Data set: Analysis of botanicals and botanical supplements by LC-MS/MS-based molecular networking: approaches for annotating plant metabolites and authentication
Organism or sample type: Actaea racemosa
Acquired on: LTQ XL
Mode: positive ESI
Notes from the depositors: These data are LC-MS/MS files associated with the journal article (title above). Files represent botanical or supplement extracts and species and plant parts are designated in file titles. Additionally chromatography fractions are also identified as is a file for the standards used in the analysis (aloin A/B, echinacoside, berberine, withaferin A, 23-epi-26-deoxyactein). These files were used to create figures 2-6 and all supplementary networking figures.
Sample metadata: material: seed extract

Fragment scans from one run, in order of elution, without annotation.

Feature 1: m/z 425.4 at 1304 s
pic 147.0 / 10, pic 257.2 / 17, pic 265.2 / 9, pic 289.0 / 19, pic 295.2 / 18,
pic 321.2 / 19, pic 324.5 / 32, pic 336.9 / 12, pic 344.9 / 17, pic 352.3 / 14,
pic 354.5 / 9, pic 357.1 / 100, pic 365.3 / 85, pic 367.4 / 54, pic 369.6 / 18,
pic 379.5 / 52, pic 407.5 / 75, pic 408.8 / 19

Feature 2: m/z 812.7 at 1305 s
pic 605.9 / 14, pic 660.1 / 11, pic 686.8 / 10, pic 696.6 / 18, pic 721.2 / 12,
pic 744.7 / 33, pic 752.7 / 11, pic 754.7 / 29, pic 758.4 / 15, pic 768.8 / 100,
pic 782.4 / 12, pic 783.1 / 17, pic 789.1 / 11, pic 793.2 / 15, pic 794.4 / 22,
pic 795.4 / 20, pic 798.2 / 12, pic 812.8 / 35

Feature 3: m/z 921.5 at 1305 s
pic 709.7 / 100, pic 749.6 / 22, pic 751.6 / 9, pic 791.6 / 60, pic 809.1 / 2,
pic 817.7 / 2, pic 833.6 / 3, pic 835.5 / 6, pic 853.2 / 1, pic 854.7 / 1,
pic 871.3 / 1, pic 877.6 / 19, pic 891.9 / 1, pic 892.9 / 1, pic 899.0 / 1,
pic 904.7 / 2

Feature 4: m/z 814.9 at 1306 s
pic 493.5 / 11, pic 509.4 / 7, pic 510.6 / 19, pic 511.6 / 9, pic 666.8 / 18,
pic 667.7 / 33, pic 684.6 / 9, pic 685.7 / 9, pic 696.7 / 5, pic 711.7 / 9,
pic 725.8 / 5, pic 726.6 / 43, pic 727.7 / 72, pic 755.8 / 7, pic 770.0 / 15,
pic 770.6 / 100, pic 771.6 / 63, pic 796.7 / 7

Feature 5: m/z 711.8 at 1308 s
pic 493.7 / 13, pic 575.1 / 13, pic 586.7 / 7, pic 595.6 / 6, pic 635.7 / 5,
pic 643.6 / 10, pic 651.7 / 49, pic 653.2 / 9, pic 666.6 / 18, pic 667.6 / 92,
pic 668.6 / 24, pic 681.6 / 6, pic 693.4 / 5, pic 696.6 / 10, pic 697.2 / 5,
pic 699.8 / 19, pic 705.6 / 14, pic 711.7 / 100

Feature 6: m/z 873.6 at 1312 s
pic 536.6 / 3, pic 551.7 / 32, pic 569.6 / 100, pic 665.7 / 3, pic 707.7 / 2,
pic 725.7 / 10, pic 743.6 / 2, pic 751.7 / 2, pic 767.7 / 17, pic 769.6 / 3,
pic 785.7 / 31, pic 787.5 / 4, pic 811.6 / 35, pic 813.7 / 4, pic 829.6 / 49,
pic 837.5 / 2, pic 850.6 / 2, pic 855.6 / 76

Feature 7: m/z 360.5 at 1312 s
pic 114.9 / 2, pic 117.0 / 6, pic 118.9 / 40, pic 136.0 / 5, pic 240.3 / 100,
pic 242.3 / 8, pic 268.4 / 12

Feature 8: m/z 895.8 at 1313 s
pic 569.6 / 7, pic 623.5 / 4, pic 625.5 / 9, pic 633.6 / 4, pic 683.6 / 80,
pic 705.6 / 11, pic 707.5 / 3, pic 723.7 / 12, pic 725.6 / 16, pic 747.6 / 5,
pic 765.5 / 100, pic 807.7 / 6, pic 809.5 / 5, pic 849.9 / 3, pic 851.4 / 33,
pic 868.7 / 3, pic 873.6 / 3, pic 877.6 / 8

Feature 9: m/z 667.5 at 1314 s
pic 449.5 / 8, pic 494.6 / 5, pic 539.2 / 5, pic 542.7 / 50, pic 560.6 / 22,
pic 598.7 / 6, pic 607.6 / 100, pic 608.5 / 21, pic 609.7 / 33, pic 623.6 / 7,
pic 631.5 / 8, pic 649.8 / 17, pic 650.7 / 25, pic 652.1 / 7, pic 652.8 / 11,
pic 659.7 / 18, pic 660.4 / 7, pic 667.7 / 100

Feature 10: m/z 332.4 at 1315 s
pic 116.9 / 2, pic 119.0 / 21, pic 212.2 / 26, pic 214.3 / 7, pic 216.9 / 1,
pic 240.2 / 100, pic 241.4 / 1

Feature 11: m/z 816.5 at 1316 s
pic 416.6 / 5, pic 434.6 / 7, pic 452.4 / 5, pic 494.2 / 6, pic 512.6 / 7,
pic 668.6 / 23, pic 694.6 / 6, pic 712.6 / 17, pic 727.6 / 6, pic 728.7 / 49,
pic 738.6 / 20, pic 748.8 / 8, pic 756.5 / 100, pic 771.8 / 8, pic 772.6 / 51,
pic 787.0 / 12, pic 793.3 / 10, pic 798.7 / 21

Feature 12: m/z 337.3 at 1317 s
pic 150.9 / 13, pic 176.8 / 11, pic 178.3 / 8, pic 205.0 / 8, pic 209.0 / 16,
pic 216.9 / 7, pic 219.0 / 100, pic 224.4 / 12, pic 235.2 / 17, pic 239.0 / 7,
pic 255.5 / 18, pic 271.3 / 8, pic 277.3 / 23, pic 279.2 / 42, pic 281.3 / 7,
pic 283.3 / 7, pic 303.6 / 9, pic 319.2 / 70

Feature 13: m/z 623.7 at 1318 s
pic 465.3 / 6, pic 491.6 / 9, pic 507.5 / 19, pic 526.4 / 12, pic 547.0 / 6,
pic 547.8 / 4, pic 551.3 / 34, pic 555.5 / 13, pic 559.7 / 6, pic 563.7 / 40,
pic 564.5 / 6, pic 565.6 / 36, pic 578.7 / 10, pic 580.5 / 5, pic 601.2 / 10,
pic 605.7 / 18, pic 608.5 / 6, pic 623.7 / 100

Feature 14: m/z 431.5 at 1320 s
pic 190.9 / 2, pic 206.9 / 1, pic 226.8 / 4, pic 255.0 / 2, pic 295.0 / 3,
pic 311.3 / 13, pic 312.5 / 41, pic 314.9 / 5, pic 341.0 / 1, pic 343.1 / 1,
pic 357.3 / 1, pic 362.9 / 16, pic 371.2 / 8, pic 373.5 / 4, pic 387.4 / 2,
pic 388.4 / 1, pic 413.4 / 4, pic 431.4 / 100

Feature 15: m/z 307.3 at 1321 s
pic 146.1 / 6, pic 153.0 / 16, pic 191.0 / 20, pic 193.1 / 6, pic 210.1 / 34,
pic 219.3 / 26, pic 229.3 / 16, pic 237.3 / 19, pic 247.2 / 65, pic 249.2 / 52,
pic 251.1 / 58, pic 257.2 / 55, pic 260.9 / 20, pic 271.3 / 7, pic 275.2 / 100,
pic 279.2 / 69, pic 289.3 / 58, pic 307.2 / 19

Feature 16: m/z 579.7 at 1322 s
pic 363.4 / 9, pic 377.3 / 7, pic 391.3 / 15, pic 421.4 / 10, pic 435.5 / 6,
pic 437.6 / 13, pic 473.8 / 10, pic 491.2 / 8, pic 516.7 / 19, pic 518.5 / 7,
pic 519.6 / 21, pic 521.4 / 21, pic 522.6 / 23, pic 533.6 / 8, pic 561.3 / 31,
pic 562.9 / 13, pic 574.3 / 10, pic 579.7 / 100

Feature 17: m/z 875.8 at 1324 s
pic 553.7 / 2, pic 570.7 / 3, pic 571.7 / 5, pic 709.6 / 4, pic 727.7 / 7,
pic 753.8 / 3, pic 769.6 / 14, pic 771.7 / 2, pic 776.0 / 2, pic 787.7 / 27,
pic 789.5 / 3, pic 797.7 / 2, pic 813.7 / 36, pic 831.6 / 51, pic 851.0 / 2,
pic 857.7 / 100, pic 858.6 / 2, pic 863.8 / 2

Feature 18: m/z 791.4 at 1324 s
pic 645.6 / 8, pic 665.5 / 70, pic 687.5 / 6, pic 705.6 / 100, pic 722.9 / 9,
pic 731.6 / 9, pic 747.4 / 74, pic 751.2 / 2, pic 760.7 / 2, pic 763.8 / 6,
pic 766.3 / 4, pic 773.0 / 2, pic 773.7 / 4, pic 775.8 / 3, pic 778.1 / 3,
pic 779.1 / 2, pic 779.8 / 7, pic 781.3 / 5

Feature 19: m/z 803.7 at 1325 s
pic 471.6 / 2, pic 567.7 / 2, pic 584.4 / 2, pic 585.5 / 3, pic 682.0 / 1,
pic 685.6 / 3, pic 696.5 / 2, pic 699.8 / 2, pic 741.7 / 35, pic 755.2 / 1,
pic 759.7 / 37, pic 774.5 / 2, pic 776.6 / 1, pic 781.7 / 2, pic 783.7 / 1,
pic 785.7 / 100, pic 792.4 / 3, pic 803.7 / 3

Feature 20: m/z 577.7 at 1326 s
pic 275.3 / 1, pic 349.2 / 2, pic 405.4 / 1, pic 519.6 / 100, pic 520.6 / 14,
pic 533.7 / 1, pic 541.5 / 1, pic 548.6 / 2, pic 559.2 / 4, pic 577.5 / 57

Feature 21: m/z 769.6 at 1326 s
pic 463.1 / 2, pic 491.5 / 8, pic 551.5 / 60, pic 605.7 / 3, pic 623.5 / 3,
pic 643.5 / 3, pic 655.6 / 3, pic 665.5 / 21, pic 683.4 / 3, pic 691.5 / 3,
pic 701.6 / 4, pic 707.6 / 5, pic 709.6 / 100, pic 710.7 / 2, pic 725.6 / 26,
pic 741.3 / 2, pic 746.8 / 3, pic 751.6 / 33

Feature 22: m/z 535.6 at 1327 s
pic 279.8 / 13, pic 349.2 / 17, pic 377.3 / 61, pic 406.8 / 12, pic 408.9 / 28,
pic 409.8 / 8, pic 417.0 / 25, pic 419.2 / 33, pic 433.5 / 8, pic 452.5 / 11,
pic 461.4 / 7, pic 466.8 / 11, pic 475.4 / 40, pic 476.3 / 8, pic 477.5 / 58,
pic 505.8 / 8, pic 517.7 / 34, pic 535.6 / 100

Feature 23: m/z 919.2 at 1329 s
pic 657.4 / 10, pic 706.6 / 8, pic 707.6 / 14, pic 747.6 / 6, pic 748.8 / 7,
pic 751.5 / 17, pic 770.7 / 9, pic 789.6 / 8, pic 829.8 / 9, pic 830.7 / 66,
pic 831.8 / 20, pic 832.9 / 8, pic 833.5 / 25, pic 874.7 / 100, pic 875.5 / 34,
pic 884.9 / 8, pic 901.5 / 7, pic 904.4 / 11

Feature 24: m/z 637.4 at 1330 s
pic 501.3 / 17, pic 510.7 / 13, pic 519.6 / 19, pic 521.7 / 12, pic 537.5 / 10,
pic 550.5 / 12, pic 563.9 / 22, pic 568.8 / 56, pic 577.7 / 13, pic 578.5 / 17,
pic 579.6 / 26, pic 582.7 / 22, pic 593.0 / 11, pic 608.5 / 14, pic 617.6 / 15,
pic 619.6 / 19, pic 629.7 / 100, pic 631.9 / 18

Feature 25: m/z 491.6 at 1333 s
pic 347.6 / 11, pic 355.0 / 32, pic 417.7 / 20, pic 420.6 / 26, pic 422.9 / 100,
pic 424.0 / 12, pic 431.3 / 22, pic 433.3 / 93, pic 447.7 / 16, pic 450.1 / 13,
pic 451.5 / 24, pic 453.2 / 14, pic 458.4 / 13, pic 467.8 / 50, pic 469.4 / 14,
pic 473.4 / 77, pic 474.5 / 25, pic 491.5 / 29

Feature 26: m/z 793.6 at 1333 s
pic 607.7 / 5, pic 647.6 / 7, pic 667.7 / 77, pic 689.6 / 6, pic 707.6 / 100,
pic 717.8 / 3, pic 725.6 / 3, pic 733.6 / 3, pic 747.7 / 2, pic 749.7 / 33,
pic 765.5 / 3, pic 775.2 / 2, pic 776.1 / 1, pic 779.7 / 6, pic 787.2 / 3,
pic 788.6 / 1

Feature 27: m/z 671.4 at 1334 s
pic 411.1 / 43, pic 435.6 / 45, pic 453.6 / 36, pic 491.5 / 63, pic 520.7 / 35,
pic 527.7 / 22, pic 532.7 / 60, pic 544.8 / 21, pic 552.6 / 22, pic 555.4 / 35,
pic 603.1 / 24, pic 611.7 / 27, pic 613.5 / 28, pic 635.6 / 53, pic 642.8 / 53,
pic 653.6 / 60, pic 660.9 / 100, pic 662.0 / 33

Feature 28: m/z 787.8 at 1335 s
pic 551.6 / 5, pic 569.6 / 10, pic 665.7 / 7, pic 683.7 / 17, pic 709.6 / 5,
pic 719.7 / 8, pic 725.8 / 26, pic 727.7 / 4, pic 729.5 / 5, pic 743.6 / 51,
pic 744.6 / 11, pic 751.6 / 3, pic 755.1 / 6, pic 765.4 / 4, pic 769.6 / 100,
pic 770.7 / 15, pic 776.6 / 5, pic 778.7 / 3

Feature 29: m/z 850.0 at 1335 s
pic 665.6 / 44, pic 747.6 / 8, pic 763.4 / 65, pic 771.5 / 12, pic 777.3 / 6,
pic 789.7 / 6, pic 790.7 / 7, pic 791.8 / 10, pic 805.3 / 100, pic 806.6 / 6,
pic 821.4 / 8, pic 825.1 / 11, pic 827.5 / 5, pic 832.3 / 16, pic 833.1 / 6,
pic 835.3 / 9, pic 841.1 / 7, pic 844.6 / 15

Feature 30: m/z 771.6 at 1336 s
pic 259.1 / 1, pic 517.4 / 1, pic 535.5 / 3, pic 553.6 / 6, pic 649.6 / 4,
pic 652.0 / 1, pic 667.5 / 7, pic 685.6 / 2, pic 693.6 / 11, pic 709.6 / 14,
pic 711.6 / 9, pic 727.6 / 28, pic 737.3 / 2, pic 752.2 / 1, pic 753.6 / 100,
pic 754.4 / 1, pic 757.7 / 3, pic 771.8 / 3

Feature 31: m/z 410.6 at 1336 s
pic 133.1 / 5, pic 133.9 / 5, pic 175.0 / 6, pic 216.4 / 6, pic 217.0 / 34,
pic 227.0 / 7, pic 259.3 / 7, pic 275.2 / 25, pic 283.5 / 16, pic 284.2 / 20,
pic 284.9 / 14, pic 287.3 / 9, pic 342.8 / 100, pic 366.7 / 5, pic 375.6 / 7,
pic 383.3 / 8, pic 392.4 / 13, pic 402.3 / 5

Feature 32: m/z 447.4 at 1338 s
pic 208.8 / 8, pic 262.3 / 9, pic 277.4 / 13, pic 331.4 / 12, pic 347.5 / 22,
pic 359.7 / 9, pic 363.3 / 21, pic 372.0 / 11, pic 373.0 / 57, pic 373.9 / 16,
pic 378.9 / 9, pic 387.3 / 27, pic 389.5 / 97, pic 392.0 / 16, pic 402.7 / 9,
pic 415.5 / 9, pic 429.4 / 100, pic 447.5 / 45

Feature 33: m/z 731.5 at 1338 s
pic 363.5 / 5, pic 399.4 / 7, pic 417.6 / 20, pic 435.5 / 40, pic 453.5 / 62,
pic 614.4 / 4, pic 617.5 / 4, pic 653.6 / 29, pic 662.9 / 17, pic 671.6 / 100,
pic 687.7 / 4, pic 689.7 / 6, pic 702.1 / 6, pic 702.8 / 6, pic 713.7 / 9,
pic 717.5 / 4, pic 719.5 / 11, pic 731.7 / 4

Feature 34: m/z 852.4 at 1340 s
pic 631.9 / 4, pic 668.5 / 12, pic 711.9 / 7, pic 766.6 / 10, pic 789.9 / 4,
pic 807.8 / 11, pic 808.6 / 100, pic 811.5 / 10, pic 818.0 / 5, pic 819.8 / 10,
pic 823.2 / 6, pic 824.9 / 5, pic 832.4 / 11, pic 833.7 / 12, pic 835.5 / 4,
pic 840.9 / 11, pic 842.4 / 6, pic 852.6 / 4

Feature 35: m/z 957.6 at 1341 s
pic 688.0 / 12, pic 832.1 / 18, pic 841.7 / 17, pic 855.5 / 12, pic 889.2 / 16,
pic 905.8 / 25, pic 909.8 / 29, pic 912.3 / 34, pic 913.3 / 37, pic 918.7 / 54,
pic 922.6 / 15, pic 928.6 / 69, pic 931.8 / 60, pic 938.5 / 38, pic 940.2 / 55,
pic 942.6 / 100, pic 946.0 / 80, pic 957.8 / 15

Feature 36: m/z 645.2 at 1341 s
pic 260.9 / 19, pic 393.2 / 20, pic 411.0 / 28, pic 435.6 / 34, pic 441.8 / 23,
pic 495.5 / 20, pic 505.7 / 24, pic 508.6 / 67, pic 518.9 / 39, pic 559.6 / 23,
pic 566.8 / 30, pic 567.6 / 41, pic 575.8 / 22, pic 576.8 / 100, pic 584.4 / 38,
pic 585.5 / 50, pic 587.6 / 20, pic 625.9 / 32

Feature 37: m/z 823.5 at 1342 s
pic 697.6 / 74, pic 719.7 / 1, pic 737.7 / 100, pic 754.9 / 4, pic 761.6 / 2,
pic 763.5 / 1, pic 764.5 / 2, pic 767.8 / 1, pic 773.1 / 2, pic 775.2 / 2,
pic 778.9 / 8, pic 779.5 / 97, pic 799.8 / 2, pic 800.4 / 4, pic 808.1 / 1,
pic 809.1 / 6, pic 811.5 / 1, pic 823.7 / 1

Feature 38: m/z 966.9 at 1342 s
pic 762.9 / 51, pic 773.6 / 57, pic 817.2 / 70, pic 830.6 / 97, pic 832.4 / 31,
pic 840.8 / 57, pic 844.3 / 38, pic 867.4 / 42, pic 898.5 / 100, pic 908.7 / 50,
pic 911.7 / 34, pic 930.1 / 48, pic 931.0 / 39, pic 932.6 / 91, pic 947.5 / 65,
pic 948.3 / 62, pic 952.6 / 33, pic 966.9 / 36

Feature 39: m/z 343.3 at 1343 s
pic 193.1 / 1, pic 216.9 / 100, pic 218.2 / 1, pic 224.9 / 4, pic 226.8 / 11,
pic 239.2 / 6, pic 240.2 / 4, pic 275.2 / 4, pic 282.3 / 1, pic 283.1 / 7,
pic 285.3 / 3, pic 287.5 / 1, pic 307.0 / 1, pic 311.0 / 3, pic 311.7 / 3,
pic 317.0 / 1, pic 325.2 / 6, pic 343.4 / 51

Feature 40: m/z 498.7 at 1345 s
pic 199.0 / 22, pic 362.5 / 17, pic 372.9 / 41, pic 377.4 / 31, pic 380.8 / 22,
pic 383.0 / 81, pic 406.0 / 13, pic 420.2 / 6, pic 422.5 / 7, pic 430.9 / 100,
pic 434.5 / 11, pic 437.5 / 11, pic 439.4 / 17, pic 457.4 / 29, pic 462.6 / 15,
pic 474.8 / 8, pic 480.5 / 10, pic 498.7 / 11

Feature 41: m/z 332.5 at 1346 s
pic 117.0 / 2, pic 118.9 / 28, pic 212.3 / 32, pic 214.3 / 9, pic 217.0 / 4,
pic 240.3 / 100, pic 241.3 / 3

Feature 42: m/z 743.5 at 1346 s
pic 489.4 / 4, pic 507.5 / 9, pic 585.7 / 3, pic 606.7 / 6, pic 616.9 / 5,
pic 621.5 / 5, pic 629.5 / 12, pic 639.7 / 9, pic 651.6 / 11, pic 674.8 / 8,
pic 681.7 / 6, pic 683.6 / 20, pic 690.4 / 4, pic 699.6 / 22, pic 711.7 / 3,
pic 718.5 / 3, pic 725.7 / 100, pic 731.5 / 3

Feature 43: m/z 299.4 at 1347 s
pic 136.1 / 9, pic 162.9 / 14, pic 170.8 / 13, pic 227.1 / 37, pic 239.0 / 11,
pic 240.2 / 48, pic 241.3 / 66, pic 253.1 / 25, pic 254.9 / 9, pic 257.6 / 11,
pic 263.2 / 13, pic 268.5 / 62, pic 271.0 / 17, pic 281.2 / 47, pic 282.4 / 21,
pic 283.1 / 14, pic 290.0 / 7, pic 299.3 / 100

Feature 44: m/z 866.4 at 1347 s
pic 582.7 / 19, pic 609.1 / 33, pic 653.8 / 33, pic 804.7 / 15, pic 805.9 / 20,
pic 823.1 / 26, pic 835.1 / 14, pic 835.8 / 29, pic 843.9 / 64, pic 845.1 / 37,
pic 847.1 / 40, pic 849.2 / 32, pic 850.8 / 49, pic 852.1 / 52, pic 854.9 / 100,
pic 857.4 / 60, pic 862.6 / 38, pic 866.0 / 23

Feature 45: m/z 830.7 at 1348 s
pic 683.9 / 22, pic 704.9 / 16, pic 762.6 / 100, pic 770.6 / 22, pic 771.7 / 36,
pic 786.7 / 47, pic 793.9 / 33, pic 798.7 / 18, pic 806.9 / 29, pic 808.0 / 36,
pic 808.9 / 13, pic 810.4 / 14, pic 812.5 / 15, pic 813.3 / 15, pic 817.0 / 51,
pic 820.9 / 21, pic 824.5 / 24, pic 825.9 / 28

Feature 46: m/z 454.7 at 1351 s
pic 145.0 / 17, pic 145.7 / 9, pic 160.0 / 10, pic 218.9 / 24, pic 242.9 / 25,
pic 283.4 / 10, pic 328.8 / 41, pic 330.4 / 21, pic 337.2 / 21, pic 380.4 / 10,
pic 384.2 / 25, pic 386.7 / 55, pic 395.4 / 18, pic 397.2 / 18, pic 418.8 / 13,
pic 425.0 / 25, pic 426.2 / 13, pic 436.6 / 100

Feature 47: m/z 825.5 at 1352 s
pic 562.1 / 3, pic 625.7 / 3, pic 657.7 / 9, pic 667.6 / 4, pic 688.8 / 2,
pic 699.6 / 90, pic 739.6 / 84, pic 761.2 / 2, pic 765.7 / 2, pic 766.9 / 5,
pic 776.7 / 2, pic 781.6 / 100, pic 786.3 / 3, pic 801.6 / 4, pic 803.2 / 3,
pic 811.1 / 3, pic 814.5 / 4, pic 825.4 / 5

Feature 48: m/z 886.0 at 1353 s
pic 699.7 / 5, pic 701.7 / 2, pic 798.9 / 1, pic 799.5 / 3, pic 803.4 / 1,
pic 813.7 / 1, pic 817.7 / 1, pic 823.8 / 1, pic 836.0 / 1, pic 841.5 / 11,
pic 854.1 / 1, pic 856.7 / 1, pic 860.6 / 1, pic 864.9 / 1, pic 866.4 / 1,
pic 868.7 / 1, pic 871.7 / 1, pic 885.8 / 100

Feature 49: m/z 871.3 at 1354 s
pic 734.8 / 46, pic 744.9 / 35, pic 783.8 / 29, pic 802.9 / 27, pic 811.3 / 88,
pic 816.8 / 36, pic 827.5 / 42, pic 830.2 / 56, pic 843.8 / 55, pic 848.4 / 40,
pic 852.1 / 53, pic 853.3 / 30, pic 854.0 / 100, pic 855.8 / 29, pic 857.0 / 52,
pic 857.8 / 32, pic 859.6 / 54, pic 865.4 / 45

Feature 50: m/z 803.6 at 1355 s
pic 681.6 / 2, pic 699.8 / 2, pic 741.7 / 65, pic 759.6 / 65, pic 785.6 / 100

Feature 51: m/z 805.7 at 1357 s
pic 550.5 / 3, pic 740.3 / 5, pic 741.6 / 4, pic 743.0 / 13, pic 743.7 / 64,
pic 746.7 / 3, pic 759.9 / 5, pic 761.6 / 56, pic 773.6 / 3, pic 776.9 / 3,
pic 786.1 / 6, pic 787.6 / 100, pic 788.7 / 3, pic 791.1 / 9, pic 792.0 / 8,
pic 796.3 / 4, pic 799.4 / 3, pic 800.7 / 6

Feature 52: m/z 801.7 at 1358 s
pic 583.6 / 3, pic 683.6 / 2, pic 697.7 / 1, pic 730.9 / 3, pic 739.6 / 34,
pic 742.7 / 2, pic 757.7 / 23, pic 763.4 / 2, pic 770.1 / 2, pic 777.8 / 2,
pic 778.6 / 1, pic 779.4 / 2, pic 783.6 / 100, pic 787.4 / 5, pic 788.1 / 3,
pic 789.7 / 4, pic 790.5 / 6, pic 801.8 / 2

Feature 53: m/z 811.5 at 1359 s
pic 674.8 / 34, pic 685.5 / 30, pic 742.8 / 31, pic 753.0 / 30, pic 753.9 / 100,
pic 762.5 / 19, pic 767.6 / 23, pic 772.8 / 11, pic 786.3 / 15, pic 787.6 / 24,
pic 790.5 / 18, pic 792.5 / 15, pic 793.6 / 16, pic 794.4 / 16, pic 797.8 / 55,
pic 799.9 / 23, pic 801.5 / 24, pic 811.8 / 68

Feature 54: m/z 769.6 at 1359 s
pic 381.8 / 3, pic 533.5 / 8, pic 551.6 / 13, pic 605.6 / 10, pic 655.6 / 4,
pic 665.5 / 79, pic 683.6 / 17, pic 707.5 / 9, pic 709.7 / 57, pic 725.6 / 100,
pic 735.1 / 5, pic 742.0 / 4, pic 746.3 / 5, pic 751.7 / 18, pic 754.7 / 4,
pic 755.7 / 3, pic 759.8 / 3, pic 762.8 / 4

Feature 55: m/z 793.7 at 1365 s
pic 391.7 / 1, pic 667.5 / 63, pic 707.7 / 100, pic 725.6 / 16, pic 743.3 / 2,
pic 747.0 / 2, pic 749.5 / 90, pic 756.9 / 2, pic 764.7 / 2, pic 767.9 / 2,
pic 769.2 / 1, pic 771.0 / 1, pic 774.6 / 1, pic 776.5 / 6, pic 778.7 / 3,
pic 780.1 / 2, pic 782.3 / 2, pic 793.7 / 1

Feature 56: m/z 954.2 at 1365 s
pic 670.8 / 44, pic 759.9 / 43, pic 780.8 / 58, pic 853.4 / 30, pic 876.0 / 60,
pic 885.9 / 33, pic 914.9 / 37, pic 917.2 / 100, pic 919.2 / 51, pic 920.0 / 53,
pic 922.1 / 46, pic 926.7 / 34, pic 929.9 / 36, pic 937.0 / 56, pic 938.2 / 27,
pic 940.5 / 83, pic 944.7 / 33, pic 945.6 / 56

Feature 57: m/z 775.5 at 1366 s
pic 669.6 / 19, pic 706.6 / 33, pic 722.1 / 25, pic 727.1 / 20, pic 731.4 / 48,
pic 741.4 / 21, pic 742.8 / 18, pic 745.9 / 27, pic 750.2 / 21, pic 755.1 / 23,
pic 756.8 / 20, pic 758.6 / 19, pic 761.5 / 48, pic 762.4 / 20, pic 763.5 / 34,
pic 764.2 / 36, pic 765.4 / 100, pic 775.7 / 27

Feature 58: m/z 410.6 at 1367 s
pic 133.0 / 3, pic 149.2 / 5, pic 214.3 / 3, pic 217.0 / 22, pic 221.4 / 3,
pic 227.0 / 5, pic 307.3 / 12, pic 323.3 / 8, pic 340.5 / 17, pic 342.9 / 100,
pic 372.5 / 7, pic 374.6 / 21, pic 388.5 / 4, pic 392.3 / 23, pic 395.4 / 2,
pic 402.0 / 28

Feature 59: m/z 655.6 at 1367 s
pic 375.5 / 6, pic 393.4 / 7, pic 491.6 / 10, pic 505.5 / 43, pic 506.6 / 13,
pic 523.6 / 41, pic 524.8 / 15, pic 525.5 / 100, pic 526.4 / 18, pic 530.6 / 7,
pic 623.6 / 5, pic 625.4 / 24, pic 626.5 / 5, pic 637.6 / 12, pic 640.6 / 28,
pic 641.7 / 8, pic 649.4 / 6, pic 655.7 / 13

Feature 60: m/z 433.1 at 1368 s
pic 198.8 / 14, pic 227.0 / 33, pic 237.3 / 29, pic 263.4 / 19, pic 297.1 / 19,
pic 312.6 / 33, pic 313.5 / 15, pic 314.7 / 59, pic 316.7 / 19, pic 317.4 / 22,
pic 325.4 / 16, pic 343.8 / 25, pic 345.4 / 57, pic 346.9 / 24, pic 365.2 / 16,
pic 371.4 / 30, pic 374.9 / 100, pic 415.5 / 48

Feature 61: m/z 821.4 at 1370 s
pic 538.8 / 10, pic 616.7 / 9, pic 685.0 / 15, pic 735.6 / 10, pic 752.8 / 41,
pic 753.8 / 100, pic 761.8 / 43, pic 762.6 / 10, pic 775.5 / 15, pic 777.6 / 16,
pic 789.6 / 12, pic 791.7 / 10, pic 798.8 / 13, pic 804.3 / 18, pic 806.4 / 30,
pic 809.3 / 14, pic 811.5 / 11, pic 821.6 / 30

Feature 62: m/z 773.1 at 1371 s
pic 535.9 / 7, pic 634.7 / 6, pic 636.8 / 7, pic 646.7 / 14, pic 668.5 / 7,
pic 686.7 / 29, pic 704.8 / 10, pic 710.6 / 20, pic 711.6 / 8, pic 721.2 / 6,
pic 728.1 / 10, pic 728.9 / 33, pic 743.8 / 10, pic 754.6 / 100, pic 755.6 / 37,
pic 757.9 / 10, pic 762.5 / 21, pic 772.7 / 57

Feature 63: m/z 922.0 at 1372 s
pic 707.6 / 66, pic 805.6 / 67, pic 858.3 / 55, pic 875.1 / 79, pic 882.7 / 40,
pic 889.5 / 83, pic 890.9 / 39, pic 892.5 / 68, pic 893.6 / 43, pic 895.1 / 42,
pic 896.3 / 35, pic 898.4 / 100, pic 902.9 / 49, pic 907.3 / 67, pic 910.1 / 72,
pic 910.8 / 38, pic 911.9 / 82, pic 921.8 / 72

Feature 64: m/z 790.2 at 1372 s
pic 606.7 / 34, pic 664.6 / 12, pic 672.8 / 16, pic 703.4 / 22, pic 704.5 / 18,
pic 730.6 / 78, pic 731.8 / 19, pic 745.5 / 38, pic 746.6 / 31, pic 755.9 / 11,
pic 757.9 / 11, pic 760.9 / 12, pic 771.4 / 30, pic 775.6 / 16, pic 776.5 / 17,
pic 778.7 / 19, pic 780.8 / 36, pic 789.8 / 100

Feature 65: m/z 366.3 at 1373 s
pic 180.6 / 11, pic 206.9 / 10, pic 240.2 / 23, pic 268.2 / 26, pic 273.3 / 10,
pic 276.9 / 10, pic 281.5 / 15, pic 293.3 / 23, pic 296.2 / 20, pic 306.3 / 27,
pic 309.1 / 34, pic 320.3 / 10, pic 322.3 / 7, pic 323.4 / 22, pic 329.5 / 14,
pic 338.3 / 33, pic 348.4 / 100, pic 349.3 / 12

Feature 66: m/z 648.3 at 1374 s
pic 423.1 / 17, pic 463.5 / 24, pic 495.0 / 28, pic 512.0 / 22, pic 522.3 / 25,
pic 523.0 / 18, pic 560.7 / 36, pic 575.0 / 37, pic 579.7 / 21, pic 583.8 / 23,
pic 590.7 / 17, pic 618.7 / 32, pic 619.4 / 48, pic 629.6 / 50, pic 630.7 / 67,
pic 637.4 / 100, pic 638.5 / 68, pic 639.6 / 36

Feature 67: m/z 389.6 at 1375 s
pic 245.0 / 8, pic 262.9 / 12, pic 267.2 / 8, pic 270.9 / 21, pic 273.2 / 11,
pic 275.4 / 20, pic 289.0 / 8, pic 296.5 / 23, pic 297.5 / 24, pic 313.3 / 9,
pic 321.3 / 9, pic 330.5 / 13, pic 331.4 / 22, pic 343.6 / 32, pic 346.1 / 66,
pic 356.6 / 19, pic 358.6 / 7, pic 389.5 / 100

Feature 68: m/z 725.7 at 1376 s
pic 588.9 / 17, pic 589.7 / 8, pic 599.0 / 19, pic 601.7 / 10, pic 656.9 / 32,
pic 665.1 / 16, pic 665.7 / 100, pic 667.7 / 86, pic 669.0 / 16, pic 681.4 / 42,
pic 695.7 / 8, pic 706.8 / 17, pic 707.7 / 27, pic 708.9 / 12, pic 709.7 / 11,
pic 714.6 / 13, pic 716.1 / 13, pic 725.9 / 88

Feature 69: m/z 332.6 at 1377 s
pic 115.0 / 1, pic 116.9 / 2, pic 118.8 / 28, pic 212.2 / 37, pic 213.1 / 2,
pic 214.4 / 11, pic 217.0 / 7, pic 240.3 / 100, pic 241.3 / 12

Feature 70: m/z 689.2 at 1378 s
pic 221.1 / 61, pic 222.2 / 29, pic 370.4 / 25, pic 394.3 / 23, pic 487.3 / 27,
pic 506.7 / 30, pic 553.1 / 33, pic 562.9 / 32, pic 600.8 / 24, pic 610.4 / 32,
pic 613.7 / 32, pic 620.9 / 93, pic 621.9 / 37, pic 629.4 / 100, pic 656.0 / 22,
pic 671.2 / 54, pic 671.9 / 24, pic 677.7 / 100

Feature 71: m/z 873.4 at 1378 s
pic 737.1 / 24, pic 789.0 / 44, pic 804.8 / 72, pic 813.8 / 44, pic 815.9 / 100,
pic 820.5 / 27, pic 829.8 / 80, pic 839.9 / 27, pic 852.5 / 24, pic 853.5 / 31,
pic 855.7 / 31, pic 856.5 / 31, pic 859.2 / 23, pic 860.0 / 24, pic 861.4 / 66,
pic 862.1 / 36, pic 863.5 / 29, pic 866.5 / 26

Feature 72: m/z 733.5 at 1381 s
pic 596.9 / 2, pic 606.7 / 1, pic 647.5 / 1, pic 665.2 / 13, pic 665.8 / 100,
pic 687.7 / 12, pic 710.1 / 1, pic 715.5 / 1, pic 721.5 / 2, pic 733.7 / 2

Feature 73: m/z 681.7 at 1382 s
pic 311.4 / 5, pic 351.7 / 7, pic 408.6 / 10, pic 433.3 / 5, pic 508.5 / 9,
pic 554.9 / 8, pic 612.8 / 15, pic 621.7 / 87, pic 622.8 / 28, pic 623.7 / 97,
pic 649.8 / 11, pic 657.0 / 36, pic 662.1 / 26, pic 663.7 / 33, pic 666.0 / 8,
pic 667.6 / 9, pic 669.7 / 22, pic 681.9 / 100

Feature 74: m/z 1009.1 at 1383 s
pic 804.8 / 100, pic 814.6 / 36, pic 872.6 / 37, pic 890.6 / 41, pic 940.5 / 90,
pic 942.8 / 53, pic 950.6 / 52, pic 958.0 / 54, pic 965.4 / 43, pic 970.3 / 61,
pic 971.3 / 47, pic 974.6 / 61, pic 978.7 / 45, pic 986.4 / 37, pic 991.6 / 57,
pic 994.4 / 91, pic 997.1 / 73, pic 998.0 / 38
